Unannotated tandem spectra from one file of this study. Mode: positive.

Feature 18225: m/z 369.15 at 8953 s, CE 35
strong (>30%): 281.00 298.93 310.18 324.72 327.12 328.05 344.92 345.78 350.94 358.74

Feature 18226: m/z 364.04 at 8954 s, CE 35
strong (>30%): 306.08 318.92 319.85 322.99 340.84 346.19 363.86
medium (5-30%): 291.80 320.96 345.43

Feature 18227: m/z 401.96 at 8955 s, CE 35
strong (>30%): 285.89 328.91 330.00 359.96 361.05 377.78 378.87 383.37 384.11 401.92

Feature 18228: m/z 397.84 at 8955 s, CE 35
strong (>30%): 310.19 320.82 341.01 356.20 373.82 379.95
medium (5-30%): 322.99 354.93 383.11 397.86

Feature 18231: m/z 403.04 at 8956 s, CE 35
strong (>30%): 359.03 361.90 379.91 384.88 402.78
medium (5-30%): 286.01 329.01 330.02 360.05 379.12

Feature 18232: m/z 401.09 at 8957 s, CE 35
strong (>30%): 358.98 359.94 377.68 382.92
medium (5-30%): 273.18 274.07 340.06 341.12 356.99 357.78

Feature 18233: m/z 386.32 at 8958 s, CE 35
strong (>30%): 252.05 297.98 327.08 329.19 341.95 343.03 345.06 362.62 368.03 376.69

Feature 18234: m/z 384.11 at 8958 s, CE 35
strong (>30%): 366.08 383.88
medium (5-30%): 324.11 339.98 342.12 343.07 359.98 360.81 365.45 374.78

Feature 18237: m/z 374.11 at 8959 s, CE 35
strong (>30%): 350.62 356.00 358.06
medium (5-30%): 258.00 300.03 301.99 314.01 328.73 330.13 332.94

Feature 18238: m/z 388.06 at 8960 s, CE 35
strong (>30%): 316.19 328.17 347.11 364.77 369.89 387.96
medium (5-30%): 272.00 298.00 317.35 346.03

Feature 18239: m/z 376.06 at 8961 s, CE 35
strong (>30%): 303.99 332.11 352.87 357.91 375.85
medium (5-30%): 302.05 316.16 331.15 334.81 347.89

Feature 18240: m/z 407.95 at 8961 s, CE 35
strong (>30%): 317.79 318.81 335.70
medium (5-30%): 331.16 334.99 336.94 366.12 389.17 389.92 407.71
